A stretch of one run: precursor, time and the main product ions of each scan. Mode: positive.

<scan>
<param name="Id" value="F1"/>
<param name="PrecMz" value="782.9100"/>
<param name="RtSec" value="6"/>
<Mz>599.5391 600.5433 722.4673 723.4594 724.4513</Mz>
<ab>165 59 121 999 292</ab>
</scan>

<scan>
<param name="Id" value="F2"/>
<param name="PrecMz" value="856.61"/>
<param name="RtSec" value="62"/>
<Mz>572.4067 673.6018 769.6132 770.5836 780.6345 782.5668 795.4748 796.4471 797.4363 798.4421</Mz>
<ab>75 140 315 99 60 708 81 351 999 910</ab>
</scan>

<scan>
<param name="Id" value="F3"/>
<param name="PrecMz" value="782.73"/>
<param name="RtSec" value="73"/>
<Mz>599.4937 722.4944 723.4521 724.4457</Mz>
<ab>172 115 999 82</ab>
</scan>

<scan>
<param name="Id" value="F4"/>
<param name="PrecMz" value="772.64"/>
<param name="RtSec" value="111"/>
<Mz>647.5539 712.3506 713.3726</Mz>
<ab>199 757 999</ab>
</scan>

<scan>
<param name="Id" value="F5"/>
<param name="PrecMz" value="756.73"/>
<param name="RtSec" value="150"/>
<Mz>573.4552 696.4229 697.4198 698.4229</Mz>
<ab>128 366 999 86</ab>
</scan>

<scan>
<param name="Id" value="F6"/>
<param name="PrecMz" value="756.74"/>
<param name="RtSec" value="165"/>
<Mz>573.5046 696.4135 697.4176</Mz>
<ab>119 405 999</ab>
</scan>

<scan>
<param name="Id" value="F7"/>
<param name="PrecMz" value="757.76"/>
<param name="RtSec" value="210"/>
<Mz>573.4598 697.3460 697.8623 698.4410</Mz>
<ab>83 999 138 301</ab>
</scan>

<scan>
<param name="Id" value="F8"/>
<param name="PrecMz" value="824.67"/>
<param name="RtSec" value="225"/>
<Mz>641.3779 764.4725 765.4307 766.4338</Mz>
<ab>43 278 999 137</ab>
</scan>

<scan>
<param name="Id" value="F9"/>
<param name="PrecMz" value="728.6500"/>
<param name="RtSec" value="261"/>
<Mz>545.4789 668.4821 669.3781</Mz>
<ab>101 242 999</ab>
</scan>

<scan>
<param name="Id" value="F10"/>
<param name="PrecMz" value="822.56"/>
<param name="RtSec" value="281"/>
<Mz>538.3645 638.4051 761.4294 762.4283 763.4988</Mz>
<ab>60 43 307 999 582</ab>
</scan>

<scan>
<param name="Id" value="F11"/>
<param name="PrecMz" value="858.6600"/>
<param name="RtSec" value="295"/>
<Mz>674.5280 675.4684 782.5739 783.5415 784.6095 797.4099 798.4385 799.4378 800.5858</Mz>
<ab>93 127 89 172 48 281 999 885 102</ab>
</scan>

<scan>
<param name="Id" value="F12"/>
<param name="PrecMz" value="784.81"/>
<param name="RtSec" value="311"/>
<Mz>600.4953 601.4626 723.2643 724.3297 724.8622 725.4455 726.4285</Mz>
<ab>110 54 55 999 177 401 61</ab>
</scan>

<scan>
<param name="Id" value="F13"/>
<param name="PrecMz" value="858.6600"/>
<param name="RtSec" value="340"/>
<Mz>673.6295 674.6077 675.5977 783.6060 797.4545 798.4574 799.4544 800.5486</Mz>
<ab>55 78 53 78 915 999 583 59</ab>
</scan>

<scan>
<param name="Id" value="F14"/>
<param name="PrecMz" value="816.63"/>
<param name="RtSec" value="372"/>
<Mz>674.6068 675.5151 755.4922 756.4872 757.4459 758.5998 771.4304 772.4076 773.3997</Mz>
<ab>56 51 294 369 999 66 138 201 145</ab>
</scan>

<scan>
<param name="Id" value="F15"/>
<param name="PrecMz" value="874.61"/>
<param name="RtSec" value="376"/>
<Mz>690.4398 786.4941 813.4160 814.4430 815.4741</Mz>
<ab>41 58 999 687 197</ab>
</scan>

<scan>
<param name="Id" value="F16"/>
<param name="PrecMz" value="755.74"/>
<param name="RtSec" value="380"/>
<Mz>571.4342 572.4805 695.3917 696.4045 697.4239</Mz>
<ab>112 56 999 378 141</ab>
</scan>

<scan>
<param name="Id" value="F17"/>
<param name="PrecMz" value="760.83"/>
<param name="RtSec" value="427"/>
<Mz>576.4791 614.0215 699.3615 700.3688 701.4371 717.5807 741.6375</Mz>
<ab>67 40 132 999 215 58 71</ab>
</scan>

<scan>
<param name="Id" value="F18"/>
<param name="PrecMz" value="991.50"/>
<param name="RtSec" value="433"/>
<Mz>806.5630 826.7097 828.1038 844.5685 930.5419 931.6530 932.6390 971.4189 972.0450 972.7078</Mz>
<ab>294 484 660 593 412 999 446 304 320 576</ab>
</scan>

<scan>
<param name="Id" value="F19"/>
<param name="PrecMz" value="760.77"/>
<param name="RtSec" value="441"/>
<Mz>590.3227 612.9578 643.8473 685.9194 699.4771 700.4454 701.4515 717.5150 741.7403</Mz>
<ab>63 41 44 46 252 999 180 69 50</ab>
</scan>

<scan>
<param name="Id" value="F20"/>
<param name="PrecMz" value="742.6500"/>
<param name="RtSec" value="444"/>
<Mz>559.3625 596.1496 682.4507 683.4424 698.4366 699.4416</Mz>
<ab>47 42 614 999 180 97</ab>
</scan>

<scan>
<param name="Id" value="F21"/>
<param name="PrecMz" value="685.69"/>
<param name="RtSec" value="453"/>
<Mz>536.8987 538.0233 539.0741 611.9258 625.2715 626.2452 627.2818 628.2428 666.3574 667.7215</Mz>
<ab>221 386 251 202 788 455 999 156 288 172</ab>
</scan>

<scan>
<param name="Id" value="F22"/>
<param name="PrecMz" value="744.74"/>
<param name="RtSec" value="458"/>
<Mz>683.3484 684.4119 685.3910 686.3269 700.2258 725.8083</Mz>
<ab>149 999 648 51 78 78</ab>
</scan>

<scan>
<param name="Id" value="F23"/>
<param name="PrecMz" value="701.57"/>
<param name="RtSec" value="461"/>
<Mz>517.3751 553.0754 553.9749 555.0999 575.3524 640.2720 641.3232 642.3152 643.3170 683.3686</Mz>
<ab>66 46 77 72 41 106 999 361 204 55</ab>
</scan>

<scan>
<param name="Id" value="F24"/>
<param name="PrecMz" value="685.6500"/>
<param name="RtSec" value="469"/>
<Mz>503.3356 537.9910 538.9598 552.9421 612.0151 625.2547 626.0560 627.3080 666.2563 667.0784</Mz>
<ab>148 311 196 149 215 607 400 999 201 177</ab>
</scan>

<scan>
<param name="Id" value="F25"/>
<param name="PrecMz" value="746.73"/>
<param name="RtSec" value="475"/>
<Mz>463.3015 598.2721 621.4239 622.4664 685.4834 686.3776 687.4250 703.5153 704.4924 727.9417</Mz>
<ab>416 142 711 155 172 999 519 763 548 128</ab>
</scan>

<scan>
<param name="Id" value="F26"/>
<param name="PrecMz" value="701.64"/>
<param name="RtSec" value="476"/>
<Mz>517.3240 518.3840 519.3816 553.9376 554.9399 641.3102 642.3590 643.3729 682.6568</Mz>
<ab>41 57 49 97 69 999 449 267 49</ab>
</scan>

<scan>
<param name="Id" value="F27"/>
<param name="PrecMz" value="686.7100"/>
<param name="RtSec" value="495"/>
<Mz>503.3753 518.2762 552.8914 574.2100 611.8893 625.3814 626.3075 627.2955 628.3265 667.7285</Mz>
<ab>125 75 77 123 78 108 169 999 363 89</ab>
</scan>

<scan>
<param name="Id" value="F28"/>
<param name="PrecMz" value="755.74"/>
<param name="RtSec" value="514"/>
<Mz>571.5234 572.5048 695.4049 696.4249 697.4217</Mz>
<ab>98 52 999 343 117</ab>
</scan>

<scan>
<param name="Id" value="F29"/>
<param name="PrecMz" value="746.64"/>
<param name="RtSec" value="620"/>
<Mz>463.2407 598.3541 599.3994 621.5173 622.6601 686.3842 687.3284 701.4977 703.3646 727.5641</Mz>
<ab>425 282 201 999 263 719 935 191 215 320</ab>
</scan>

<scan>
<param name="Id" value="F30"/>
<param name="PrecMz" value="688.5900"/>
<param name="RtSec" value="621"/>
<Mz>505.3037 628.3713 629.3066 630.2968 669.4592</Mz>
<ab>86 110 999 213 49</ab>
</scan>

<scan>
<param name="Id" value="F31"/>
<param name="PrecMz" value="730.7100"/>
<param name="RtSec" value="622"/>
<Mz>547.4905 669.1445 669.7978 670.4527 671.3654 672.3752 698.3979 699.5355 711.8424 713.6426</Mz>
<ab>108 78 74 605 999 615 80 120 66 81</ab>
</scan>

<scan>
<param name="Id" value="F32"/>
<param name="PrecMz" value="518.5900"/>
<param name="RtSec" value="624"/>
<Mz>349.2863 371.0509 371.9657 393.0709 457.2911 458.1820 459.2748 460.2760 499.3109 500.2895</Mz>
<ab>99 86 350 79 106 135 999 105 231 150</ab>
</scan>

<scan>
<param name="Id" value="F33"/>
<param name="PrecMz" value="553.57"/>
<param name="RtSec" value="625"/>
<Mz>163.9662 313.1550 405.0064 411.2504 506.1833 507.2336 509.1617 510.1172 511.1604 535.1174</Mz>
<ab>52 71 65 105 128 51 999 275 67 42</ab>
</scan>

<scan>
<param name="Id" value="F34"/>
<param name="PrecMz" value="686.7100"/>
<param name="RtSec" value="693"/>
<Mz>626.1369 627.4855 628.3370 629.5720 640.5306 655.4745 666.8919 667.5809 668.6452 669.4445</Mz>
<ab>196 999 306 295 274 253 236 419 293 258</ab>
</scan>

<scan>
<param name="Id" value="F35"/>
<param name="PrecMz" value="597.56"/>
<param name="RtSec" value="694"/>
<Mz>409.3285 435.2240 436.2665 453.1639 509.3040 537.7748 539.3884 552.2706 553.3423 578.2077</Mz>
<ab>90 999 150 151 158 90 73 70 82 74</ab>
</scan>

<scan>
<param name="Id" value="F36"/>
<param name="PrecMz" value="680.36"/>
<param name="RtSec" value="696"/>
<Mz>532.0947 533.0121 619.4794 620.4900 621.3314 635.6545 647.4531 660.5447 661.4281 662.6047</Mz>
<ab>256 420 541 239 791 204 300 270 999 380</ab>
</scan>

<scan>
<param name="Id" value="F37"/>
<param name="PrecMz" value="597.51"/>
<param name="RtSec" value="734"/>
<Mz>409.3322 435.1882 436.2674 453.3107 509.2931 537.1182 552.2612 553.2609 578.6567 579.5198</Mz>
<ab>108 999 148 130 129 78 86 103 76 112</ab>
</scan>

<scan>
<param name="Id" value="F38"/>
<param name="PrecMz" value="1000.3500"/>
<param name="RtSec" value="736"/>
<Mz>685.5832 902.5508 939.5840 940.5294 967.8204 980.5764 981.6398 982.4379 983.0189 998.8013</Mz>
<ab>561 301 555 532 329 568 999 322 305 444</ab>
</scan>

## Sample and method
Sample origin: Mus musculus
Mass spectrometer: LTQ FT
Material: abdomen tissue section
Dataset: mouse embryo tissue section nanoDESI data dependent collection
